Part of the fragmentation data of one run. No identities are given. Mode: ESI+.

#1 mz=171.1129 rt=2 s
strong (>30%): 125.1078 171.1135
medium (5-30%): 55.0543 57.0575 72.0447 84.0809 89.0710 108.0804 126.0916
weak (<5%): 83.0851

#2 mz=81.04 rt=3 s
strong (>30%): 53.9977 54.0343

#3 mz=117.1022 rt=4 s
strong (>30%): 72.0445 74.0965 100.0754 117.1027
medium (5-30%): 59.0494 106.0692 110.9012

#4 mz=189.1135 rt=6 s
strong (>30%): 66.0340 107.0605 148.0871 189.1127
medium (5-30%): 64.9274
weak (<5%): 62.9819 71.9964 80.0702

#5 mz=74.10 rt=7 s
strong (>30%): 57.0452 74.0964
weak (<5%): 63.3103 63.6259 63.8527

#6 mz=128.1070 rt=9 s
strong (>30%): 86.0961 128.1066
medium (5-30%): 53.1391 56.7054 99.6468 102.3518 111.0554

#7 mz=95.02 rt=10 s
strong (>30%): 53.9977 54.0343
weak (<5%): 68.0496

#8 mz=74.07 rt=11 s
strong (>30%): 57.0452
medium (5-30%): 74.0710
weak (<5%): 51.6941

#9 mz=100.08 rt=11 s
strong (>30%): 55.0547 83.0858
medium (5-30%): 58.0290 61.8963

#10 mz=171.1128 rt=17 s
strong (>30%): 125.1078 171.1135
medium (5-30%): 55.0543 57.0573 72.0446 84.0810 89.0707 108.0805 112.0758

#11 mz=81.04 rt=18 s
strong (>30%): 53.9978 54.0343

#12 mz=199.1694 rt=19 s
strong (>30%): 69.0699 111.1163
medium (5-30%): 53.0023 55.0547 158.1549
weak (<5%): 83.0858

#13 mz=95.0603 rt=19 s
strong (>30%): 53.9978 54.0343 95.0600
weak (<5%): 68.0496

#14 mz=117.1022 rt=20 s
strong (>30%): 72.0446 74.0963 100.0755
medium (5-30%): 59.0493 69.1010 117.1027

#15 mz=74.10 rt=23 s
strong (>30%): 57.0451 74.0964
weak (<5%): 65.1143

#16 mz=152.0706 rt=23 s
strong (>30%): 110.0598 152.0713
medium (5-30%): 65.0386 69.0699 92.0496 111.0442

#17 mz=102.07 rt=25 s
strong (>30%): 61.0397
medium (5-30%): 57.0452 60.0447
weak (<5%): 58.0651

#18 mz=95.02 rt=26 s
strong (>30%): 53.9977 54.0343
weak (<5%): 68.0496

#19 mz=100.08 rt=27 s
strong (>30%): 55.0543 58.0290 83.0858
medium (5-30%): 56.0259

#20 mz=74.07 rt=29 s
strong (>30%): 57.0451 74.0709
weak (<5%): 57.0700

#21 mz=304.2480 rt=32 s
strong (>30%): 69.0700 111.1165
medium (5-30%): 53.0024 55.0544 199.1689

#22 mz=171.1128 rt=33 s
strong (>30%): 125.1078 171.1135
medium (5-30%): 55.0543 57.0573 72.0446 83.0851 84.0810 89.0708 108.0805
weak (<5%): 112.0758

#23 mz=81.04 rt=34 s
strong (>30%): 53.9978 54.0343

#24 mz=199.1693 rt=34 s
strong (>30%): 69.0700 111.1164
medium (5-30%): 53.0026 55.0543 158.1530

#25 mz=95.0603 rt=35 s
strong (>30%): 53.9977 54.0342 95.0599
medium (5-30%): 68.0496

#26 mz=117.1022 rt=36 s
strong (>30%): 72.0445 74.0965 100.0756
medium (5-30%): 59.0493 65.9775 117.1026
weak (<5%): 57.0614 91.1128

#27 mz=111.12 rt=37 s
strong (>30%): 69.0701
medium (5-30%): 53.0026 55.0543 83.0599

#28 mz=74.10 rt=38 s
strong (>30%): 57.0452 74.0964
weak (<5%): 54.1576 57.0700 61.3102 66.8113

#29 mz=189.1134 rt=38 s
strong (>30%): 66.0342 107.0604 148.0870 189.1128
medium (5-30%): 62.9819 64.9274 106.9051 123.9649
weak (<5%): 113.0157

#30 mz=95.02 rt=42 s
strong (>30%): 53.9977 54.0342
weak (<5%): 68.0496

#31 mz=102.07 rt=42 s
strong (>30%): 61.0398
medium (5-30%): 57.0451
weak (<5%): 58.0655

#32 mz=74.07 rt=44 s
strong (>30%): 57.0452 74.0712
weak (<5%): 56.8458

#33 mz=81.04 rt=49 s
strong (>30%): 53.9978 54.0343

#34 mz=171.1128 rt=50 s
strong (>30%): 125.1077 171.1135
medium (5-30%): 55.0543 57.0573 72.0447 84.0802 89.0709 108.0804
weak (<5%): 112.0757

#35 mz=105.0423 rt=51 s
strong (>30%): 59.3457 64.0156 67.1300 98.9839

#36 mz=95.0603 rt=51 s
strong (>30%): 53.9978 54.0343 95.0601
medium (5-30%): 68.0496

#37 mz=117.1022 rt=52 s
strong (>30%): 72.0444 74.0963 100.0754
medium (5-30%): 59.0493 107.1108 117.1026
weak (<5%): 51.9204

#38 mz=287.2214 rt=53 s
strong (>30%): 69.0699 111.1164
medium (5-30%): 55.0543
weak (<5%): 53.0026

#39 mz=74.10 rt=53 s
strong (>30%): 57.0451 74.0964
weak (<5%): 58.0357

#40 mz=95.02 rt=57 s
strong (>30%): 53.9977 54.0342

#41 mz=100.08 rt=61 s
strong (>30%): 55.0547 83.0851
medium (5-30%): 83.0485

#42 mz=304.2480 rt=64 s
strong (>30%): 69.0701 111.1165
medium (5-30%): 53.0024 55.0544 199.1687

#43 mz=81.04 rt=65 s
strong (>30%): 53.9977 54.0343

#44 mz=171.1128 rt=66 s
strong (>30%): 125.1077 171.1134
medium (5-30%): 55.0542 57.0573 72.0446 84.0809 89.0707 108.0804 154.0866

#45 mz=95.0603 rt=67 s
strong (>30%): 53.9977 54.0342 95.0600
weak (<5%): 68.0496

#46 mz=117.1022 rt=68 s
strong (>30%): 72.0444 74.0965 100.0756
medium (5-30%): 53.0598 59.0493 117.1014

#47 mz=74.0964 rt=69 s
strong (>30%): 57.0451 74.0963

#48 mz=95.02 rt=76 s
strong (>30%): 53.9977 54.0343
weak (<5%): 68.0496

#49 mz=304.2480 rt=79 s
strong (>30%): 69.0700 111.1164
medium (5-30%): 53.0025 55.0547 199.1685

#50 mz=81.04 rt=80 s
strong (>30%): 53.9978 54.0343

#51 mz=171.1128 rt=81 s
strong (>30%): 125.1077 171.1135
medium (5-30%): 55.0543 57.0573 72.0446 84.0809 89.0709 108.0804
weak (<5%): 126.0916

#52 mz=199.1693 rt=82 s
strong (>30%): 69.0700 111.1164
medium (5-30%): 53.0023 55.0544 158.1549

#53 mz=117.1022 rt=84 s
strong (>30%): 72.0444 74.0965 100.0752
medium (5-30%): 59.0493 117.1026

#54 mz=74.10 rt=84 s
strong (>30%): 74.0964
medium (5-30%): 57.0451

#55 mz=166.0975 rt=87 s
strong (>30%): 124.0867
medium (5-30%): 83.0600 166.0979

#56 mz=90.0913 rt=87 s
strong (>30%): 72.0806 90.0913
medium (5-30%): 70.0649

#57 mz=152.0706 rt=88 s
strong (>30%): 110.0596 152.0711
medium (5-30%): 65.0386 92.0496 111.0442
weak (<5%): 58.9024 85.0285 107.0215

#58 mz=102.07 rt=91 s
strong (>30%): 61.0397
medium (5-30%): 57.0451 58.0655 74.0964

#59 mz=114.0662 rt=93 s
strong (>30%): 114.0657
medium (5-30%): 86.0597 86.0710
weak (<5%): 69.0699 79.0538

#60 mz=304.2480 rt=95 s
strong (>30%): 69.0700 111.1165
medium (5-30%): 53.0024 55.0544 199.1687

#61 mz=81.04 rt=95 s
strong (>30%): 53.9978 54.0343

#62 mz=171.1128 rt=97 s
strong (>30%): 125.1077 171.1135
medium (5-30%): 55.0543 57.0573 72.0446 84.0802 89.0707 108.0804
weak (<5%): 83.0858 126.0916

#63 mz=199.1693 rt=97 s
strong (>30%): 69.0700 111.1164
medium (5-30%): 53.0026 55.0548 158.1549
weak (<5%): 71.0492 83.0851

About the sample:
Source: Homo sapiens
Acquired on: Q Exactive
Run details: method: pHILIC, Q Exactive, positive mode MS/MS; material: urine; extract: chloroform/methanol/water (1:3:1); smoking: ExSmoker; clinical group: resistant hypertension patients
Dataset: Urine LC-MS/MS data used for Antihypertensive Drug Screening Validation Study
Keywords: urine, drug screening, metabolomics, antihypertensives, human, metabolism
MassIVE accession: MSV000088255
